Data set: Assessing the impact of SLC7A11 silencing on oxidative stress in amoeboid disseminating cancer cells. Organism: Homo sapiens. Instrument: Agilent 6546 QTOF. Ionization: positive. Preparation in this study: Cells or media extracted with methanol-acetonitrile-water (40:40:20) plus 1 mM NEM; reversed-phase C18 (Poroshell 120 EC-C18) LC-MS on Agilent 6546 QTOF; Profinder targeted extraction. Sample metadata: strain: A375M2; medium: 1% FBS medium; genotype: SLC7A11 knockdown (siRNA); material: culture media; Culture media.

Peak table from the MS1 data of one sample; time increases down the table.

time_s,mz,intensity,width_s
558,138.029,1.5e4,13
558,380.085,7.4e3,14
558,891.701,5.9e3,5
558,523.003,5.6e3,11
559,395.920,2.4e4,14
559,353.067,2.1e4,13
559,330.063,1.3e4,9
559,409.177,1.2e4,5
559,168.049,1.1e4,14
559,390.130,1.1e4,9
559,331.072,1.0e4,12
559,341.996,9.8e3,13
559,182.020,8.9e3,15
559,143.996,8.6e3,13
559,124.060,7.8e3,12
559,253.061,6.6e3,10
560,779.939,1.9e4,5
560,401.937,1.2e4,14
560,457.262,1.2e4,9
560,520.296,1.0e4,4
560,202.923,9.5e3,35
560,343.985,7.2e3,12
560,566.976,6.7e3,12
560,371.225,6.2e3,5
560,418.877,6.0e3,17
562,497.187,1.0e4,6
562,659.157,9.3e3,9
562,925.236,6.5e3,4
562,740.591,6.5e3,4
562,740.392,6.5e3,6
562,660.546,6.5e3,5
562,835.120,6.4e3,10
562,740.187,6.1e3,6
562,660.346,6.1e3,5
563,316.209,2.6e4,5
563,114.090,2.2e4,10
563,330.082,1.4e4,10
563,660.145,9.8e3,4
563,501.312,6.5e3,5
564,298.868,1.2e4,7
564,406.168,8.9e3,7
564,117.930,8.5e3,7
564,620.209,7.5e3,10
564,347.128,7.0e3,8
564,712.207,5.7e3,9
565,690.227,1.7e4,9
565,249.155,1.4e4,9
565,415.092,9.0e3,4
565,591.052,7.7e3,4
565,196.915,7.6e3,11
565,421.107,6.6e3,4
565,256.113,6.0e3,4
565,665.173,5.6e3,9
566,187.095,3.4e4,6
566,243.086,2.5e4,5
567,501.174,2.1e4,9
567,351.090,1.8e4,5
567,857.691,8.9e3,5
567,686.553,7.6e3,4
567,1025.528,7.3e3,4
567,686.353,7.1e3,5
567,857.440,6.9e3,8
568,635.227,3.9e4,4
568,506.291,3.4e4,4
568,605.149,2.3e4,6
568,523.155,2.1e4,5
568,322.135,2.0e4,5
568,369.110,1.5e4,4
568,521.035,1.4e4,5
568,454.125,1.3e4,4
568,407.185,1.2e4,8
568,797.074,1.0e4,4
568,951.058,1.0e4,6
568,484.309,9.1e3,6
568,813.041,9.0e3,5
568,117.056,8.2e3,5
568,781.110,8.1e3,6
568,722.366,7.9e3,4
568,722.506,7.6e3,5
568,722.795,7.2e3,5
568,675.414,6.5e3,4
568,842.588,6.5e3,5
568,632.450,6.5e3,4
568,407.025,6.4e3,4
568,1011.111,5.9e3,5
569,251.100,4.1e4,6
569,119.048,3.8e4,6
569,120.043,3.2e4,5
569,147.043,2.5e4,5
569,289.173,2.3e4,5
569,593.211,1.7e4,22
569,759.120,1.6e4,5
569,108.055,1.4e4,6
569,106.064,1.4e4,7
569,905.252,1.4e4,5
569,165.062,1.4e4,7
569,130.158,1.4e4,5
569,105.044,1.3e4,6
569,615.193,1.3e4,5
569,146.059,1.3e4,6
569,279.132,1.2e4,5
569,162.090,1.2e4,6
569,118.064,1.1e4,6
569,121.064,9.5e3,4
569,777.094,8.2e3,22
569,292.080,8.2e3,21
569,326.114,8.1e3,6
569,957.064,7.6e3,7
569,118.040,7.3e3,5
569,133.051,6.6e3,6
569,1011.515,6.4e3,5
569,1357.246,5.9e3,6
570,996.316,1.4e4,17
570,696.533,1.3e4,4
570,957.472,1.3e4,3
570,798.062,9.4e3,5
570,797.894,9.0e3,5
570,957.073,8.8e3,6
570,1162.305,6.5e3,4
570,202.105,5.8e3,5
571,987.247,1.6e4,6
571,794.599,1.2e4,5
571,957.271,1.2e4,5
571,853.259,7.8e3,11
572,987.753,3.2e4,7
572,987.502,2.8e4,6
572,143.080,2.8e4,7
572,790.405,2.0e4,7
572,794.801,1.4e4,5
572,790.605,1.4e4,7
572,987.257,1.3e4,6
572,790.804,1.3e4,5
572,993.245,1.2e4,6
572,794.998,1.1e4,5
572,1297.325,1.0e4,16
572,113.070,9.2e3,6
572,179.117,8.8e3,5
572,992.995,7.3e3,5
572,144.101,6.7e3,11
572,795.201,6.7e3,4
572,195.111,6.6e3,15
572,794.401,6.5e3,5
572,453.205,6.4e3,4
572,1316.335,6.1e3,5
573,169.132,3.8e4,5
573,155.116,3.4e4,6
573,790.202,1.7e4,6
573,124.075,1.5e4,6
573,141.064,1.4e4,6
573,215.137,1.2e4,7
573,184.041,1.0e4,17
573,198.101,9.9e3,5
573,101.070,8.6e3,6
573,281.079,6.9e3,4
574,561.465,2.0e4,14
574,169.096,1.7e4,6
574,110.059,1.4e4,12
574,155.080,9.5e3,9
574,790.005,8.8e3,6
574,1118.359,6.7e3,11
574,561.749,6.5e3,12
575,297.086,2.9e4,6
575,227.100,2.6e4,6
575,247.108,1.6e4,6
575,139.085,1.1e4,6
575,199.106,1.1e4,5
575,130.064,8.5e3,8
575,337.025,7.7e3,4
575,136.038,7.3e3,13
575,561.612,6.3e3,13
575,561.873,6.2e3,10
576,113.004,3.1e4,14
576,202.051,2.2e4,9
576,343.097,1.6e4,10
576,561.555,9.6e3,14
576,170.116,9.0e3,8
576,295.072,8.8e3,12
576,561.838,7.0e3,9
576,779.425,6.9e3,5
576,340.256,6.3e3,5
576,623.543,5.9e3,5
577,156.064,1.9e4,14
577,130.049,1.5e4,15
577,306.096,1.3e4,14
577,991.006,1.1e4,6
577,184.063,1.1e4,8
577,419.130,1.0e4,17
577,313.083,1.0e4,15
577,561.583,9.2e3,13
577,561.524,8.6e3,14
577,108.043,8.1e3,14
577,291.092,7.5e3,10
577,260.088,6.8e3,11
577,561.828,6.6e3,9
577,561.883,6.5e3,8
577,194.116,6.5e3,5
577,561.652,6.1e3,8
578,1142.344,3.7e4,8
578,240.121,2.3e4,5
578,186.056,1.7e4,14
